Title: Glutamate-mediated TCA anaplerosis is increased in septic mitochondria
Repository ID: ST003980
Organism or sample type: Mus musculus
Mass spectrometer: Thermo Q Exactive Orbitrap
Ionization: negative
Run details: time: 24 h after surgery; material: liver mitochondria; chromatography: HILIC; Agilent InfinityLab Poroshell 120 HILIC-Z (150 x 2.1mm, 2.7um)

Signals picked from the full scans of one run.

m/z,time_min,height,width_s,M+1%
383.118,19.50,3.2e5,21,-
220.997,19.50,2.7e5,24,-
185.031,19.50,2.5e5,15,-
359.016,19.50,2.4e5,12,-
381.010,19.51,1.4e6,22,-
155.072,19.51,4.4e5,32,-
218.007,19.52,8.7e5,22,-
111.082,19.53,1.2e6,21,-
463.014,19.53,4.0e5,21,19
299.007,19.54,2.4e6,22,-
237.075,19.54,5.5e5,15,12
338.999,19.54,2.9e5,19,-
311.061,19.55,2.1e5,15,-
189.009,19.56,1.2e6,24,-
174.993,19.56,3.6e5,22,-
399.096,19.56,2.8e5,22,18
202.988,19.57,6.4e5,22,6
317.093,19.57,5.0e5,22,14
245.035,19.57,3.5e5,23,-
261.030,19.58,3.3e5,25,-
189.980,19.58,3.1e5,19,-
99.926,19.58,2.2e5,144,-
103.040,19.68,4.7e6,5,-
115.921,19.69,1.1e6,139,-
100.934,19.69,2.6e5,125,-
110.976,19.70,2.2e6,88,-
137.025,19.70,1.1e6,16,-
116.929,19.70,6.6e5,187,-
93.035,19.74,7.8e5,17,-
267.047,19.74,2.6e5,72,-
170.083,19.77,1.4e6,17,-
356.256,19.77,3.3e5,17,25
240.125,19.77,2.9e5,17,14
127.077,19.79,3.5e5,18,-
171.067,19.80,4.7e5,13,10
185.044,19.83,1.3e6,118,-
96.960,19.86,2.2e6,128,-
119.035,19.86,2.3e5,6,-
215.185,19.91,4.9e5,141,-
296.185,19.94,4.3e5,102,-
357.313,20.00,2.3e5,28,-
221.140,20.09,6.5e5,83,13
312.144,20.10,4.4e5,14,-
311.141,20.13,2.0e6,14,-
321.229,20.14,3.5e5,87,-
197.096,20.14,2.3e5,68,-
214.182,20.20,4.0e6,151,-
169.087,20.22,4.1e5,33,11
183.103,20.29,4.5e5,15,11
241.074,20.29,3.1e5,9,13
144.103,20.35,8.4e5,59,-
119.035,20.35,2.2e5,13,-
200.946,20.36,4.1e5,97,-
203.129,20.38,1.1e6,96,-
227.091,20.41,8.1e5,121,-
145.087,20.42,3.0e6,151,-
172.098,20.42,7.3e5,103,-
326.159,20.45,2.5e5,14,-
244.156,20.47,3.3e6,13,12
228.197,20.48,3.2e5,132,-
282.949,20.50,2.3e5,88,-
103.040,20.51,3.9e6,3,-
141.092,20.52,1.4e6,29,-
103.040,20.60,5.0e6,5,-
103.040,20.63,4.9e6,2,-
198.114,20.64,2.0e6,12,12
404.187,20.64,4.7e5,11,20
390.171,20.65,4.7e5,10,-
300.219,20.70,3.6e5,15,20
708.123,20.73,4.4e5,8,25
187.098,20.74,4.0e6,4,10
141.092,20.74,1.7e6,13,-
119.035,20.74,2.3e5,25,-
103.040,20.75,5.4e6,3,-
686.142,20.75,1.3e6,8,25
125.097,20.75,7.4e5,19,8
291.083,20.76,4.0e5,11,14
209.080,20.77,1.9e6,10,9
187.098,20.78,4.4e6,6,9
151.077,20.79,3.2e5,10,-
103.040,20.89,5.0e6,4,-
411.397,20.90,4.4e5,15,-
335.110,20.99,5.6e5,19,16
135.045,21.00,2.6e6,2,-
113.097,21.00,3.2e5,12,-
209.068,21.01,2.7e5,113,-
193.085,21.02,7.6e5,19,-
87.045,21.03,5.4e6,4,-
253.106,21.03,2.6e6,18,13
183.103,21.03,2.9e5,13,-
285.133,21.04,8.2e5,23,-
103.040,21.06,5.4e6,12,-
110.976,21.06,2.5e6,92,-
141.092,21.06,1.9e6,31,-
217.049,21.06,1.6e6,8,11
256.229,21.06,1.1e6,19,16
186.114,21.06,6.2e5,15,10
165.979,21.07,3.6e5,15,-
280.160,21.07,3.2e5,131,-
244.156,21.11,9.2e5,14,14
